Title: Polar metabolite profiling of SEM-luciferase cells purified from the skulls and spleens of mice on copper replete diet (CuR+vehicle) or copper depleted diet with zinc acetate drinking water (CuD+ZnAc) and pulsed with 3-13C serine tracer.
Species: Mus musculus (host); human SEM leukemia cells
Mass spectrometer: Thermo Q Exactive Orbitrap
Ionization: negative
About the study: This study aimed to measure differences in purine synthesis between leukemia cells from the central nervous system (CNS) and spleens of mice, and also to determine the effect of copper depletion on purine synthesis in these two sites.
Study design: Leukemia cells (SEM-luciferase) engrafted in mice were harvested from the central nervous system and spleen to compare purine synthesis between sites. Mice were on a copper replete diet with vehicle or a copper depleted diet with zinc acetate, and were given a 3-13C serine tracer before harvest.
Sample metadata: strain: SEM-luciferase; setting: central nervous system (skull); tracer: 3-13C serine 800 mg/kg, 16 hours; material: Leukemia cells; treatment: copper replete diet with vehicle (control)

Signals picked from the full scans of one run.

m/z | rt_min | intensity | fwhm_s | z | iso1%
476.085 | 8.67 | 2.6e7 | 10 | 1 | 20
229.977 | 8.67 | 4.7e6 | 13 | - | -
534.124 | 8.68 | 3.1e7 | 15 | 1 | 20
291.084 | 8.68 | 1.6e7 | 14 | 1 | 12
182.010 | 8.68 | 6.6e6 | 18 | - | -
483.107 | 8.68 | 5.2e6 | 17 | - | -
157.015 | 8.68 | 5.0e6 | 43 | - | -
147.044 | 8.68 | 4.5e6 | 10 | - | -
146.046 | 8.70 | 1.1e9 | 13 | 1 | 6
313.054 | 8.70 | 6.5e7 | 13 | 1 | 18
102.056 | 8.70 | 6.3e7 | 9 | 1 | 5
138.020 | 8.70 | 9.2e6 | 15 | - | -
157.022 | 8.70 | 6.1e6 | 9 | - | -
505.146 | 8.70 | 5.4e6 | 11 | 1 | 28
128.036 | 8.72 | 1.5e8 | 19 | 1 | 6
156.023 | 8.72 | 3.5e7 | 13 | 2 | 15
129.020 | 8.72 | 2.8e7 | 16 | - | -
74.025 | 8.72 | 1.2e7 | 16 | - | -
111.009 | 8.72 | 9.1e6 | 42 | - | -
358.092 | 8.72 | 7.1e6 | 15 | 1 | 13
368.057 | 8.72 | 5.3e6 | 42 | - | -
344.061 | 8.72 | 4.5e6 | 16 | 1 | 19
132.031 | 8.74 | 1.2e7 | 5 | - | -
329.113 | 8.74 | 8.8e6 | 10 | 1 | 13
104.036 | 8.74 | 6.0e6 | 16 | - | -
146.053 | 8.74 | 5.8e6 | 14 | - | -
146.042 | 8.74 | 4.4e6 | 5 | - | -
390.082 | 8.76 | 1.4e7 | 13 | 1 | 14
244.060 | 8.76 | 8.5e6 | 25 | 1 | 10
182.059 | 8.78 | 1.3e7 | 24 | 1 | 6
168.044 | 8.78 | 9.1e6 | 18 | - | -
101.025 | 8.80 | 1.5e7 | 13 | - | -
214.049 | 8.82 | 4.0e7 | 13 | 1 | 8
129.020 | 8.82 | 2.8e7 | 9 | - | -
127.004 | 8.82 | 1.5e7 | 24 | - | -
175.019 | 8.82 | 1.3e7 | 11 | - | -
96.970 | 8.82 | 1.3e7 | 33 | - | -
174.041 | 8.86 | 1.3e7 | 13 | - | -
88.041 | 8.86 | 5.0e6 | 23 | - | -
132.031 | 8.89 | 1.3e8 | 13 | 1 | 5
106.996 | 8.89 | 1.7e7 | 23 | - | -
160.062 | 8.89 | 8.1e6 | 11 | - | -
168.013 | 8.89 | 5.5e6 | 309 | - | -
131.083 | 8.91 | 3.1e7 | 14 | 1 | 6
174.089 | 8.91 | 2.7e7 | 14 | 1 | 7
300.050 | 8.91 | 1.0e7 | 14 | 1 | 9
686.126 | 8.91 | 8.9e6 | 15 | 1 | 27
115.004 | 8.93 | 3.3e7 | 6 | - | -
343.996 | 8.93 | 7.7e6 | 15 | 1 | 13
251.526 | 8.95 | 5.0e6 | 11 | - | -
426.957 | 8.95 | 4.6e6 | 26 | - | -
155.993 | 8.97 | 1.6e7 | 17 | 1 | 8
153.997 | 8.99 | 3.2e8 | 18 | - | -
304.062 | 8.99 | 2.9e8 | 16 | 1 | 12
123.999 | 8.99 | 1.3e7 | 26 | - | -
503.056 | 9.01 | 3.4e8 | 16 | 1 | 22
251.024 | 9.01 | 1.9e7 | 15 | - | -
435.080 | 9.01 | 1.2e7 | 15 | 1 | 18
307.066 | 9.01 | 6.6e6 | 15 | - | -
525.038 | 9.01 | 4.9e6 | 14 | 1 | 24
675.074 | 9.03 | 9.9e6 | 9 | 1 | 27
347.040 | 9.05 | 2.6e7 | 11 | 1 | 10
106.996 | 9.05 | 1.7e7 | 21 | - | -
177.993 | 9.05 | 4.5e6 | 13 | 2 | 20
257.982 | 9.07 | 6.9e6 | 101 | - | -
171.007 | 9.08 | 1.2e8 | 14 | 1 | 4
375.039 | 9.08 | 1.3e7 | 23 | - | -
356.994 | 9.08 | 1.0e7 | 14 | 1 | 16
176.994 | 9.08 | 7.2e6 | 13 | 2 | 17
343.021 | 9.08 | 6.9e6 | 9 | - | -
352.998 | 9.10 | 3.0e7 | 14 | 1 | 11
75.009 | 9.10 | 1.3e7 | 7 | 1 | 3
175.995 | 9.10 | 1.2e7 | 13 | 2 | 11
94.981 | 9.10 | 1.1e7 | 32 | - | -
363.035 | 9.10 | 6.9e6 | 18 | 1 | 12
115.004 | 9.12 | 1.6e7 | 11 | - | -
367.053 | 9.16 | 3.1e7 | 46 | - | -
385.064 | 9.16 | 7.9e6 | 53 | - | -
348.002 | 9.18 | 1.8e7 | 16 | - | -
429.060 | 9.18 | 1.1e7 | 14 | 1 | 15
173.497 | 9.18 | 7.5e6 | 15 | - | -
325.186 | 9.18 | 4.7e6 | 206 | - | -
87.009 | 9.20 | 2.4e7 | 7 | - | -
117.020 | 9.20 | 7.5e6 | 9 | - | -
337.057 | 9.22 | 2.0e7 | 14 | 1 | 12
111.009 | 9.22 | 1.5e7 | 11 | - | -
487.102 | 9.22 | 7.0e6 | 13 | 1 | 19
426.024 | 9.24 | 1.7e8 | 15 | 1 | 19
134.048 | 9.24 | 8.1e6 | 19 | 1 | 15
346.057 | 9.26 | 2.4e7 | 15 | 1 | 17
290.969 | 9.26 | 5.8e6 | 15 | - | -
347.005 | 9.28 | 9.3e6 | 14 | - | -
339.058 | 9.28 | 8.9e6 | 16 | 1 | 12
96.970 | 9.28 | 6.3e6 | 19 | - | -
323.030 | 9.30 | 4.3e7 | 14 | 1 | 11
277.944 | 9.31 | 2.7e7 | 17 | 1 | 8
94.981 | 9.31 | 1.0e7 | 9 | - | -
313.045 | 9.31 | 7.2e6 | 14 | 1 | 11
515.057 | 9.31 | 5.4e6 | 14 | 1 | 17
99.009 | 9.33 | 1.1e7 | 7 | - | -
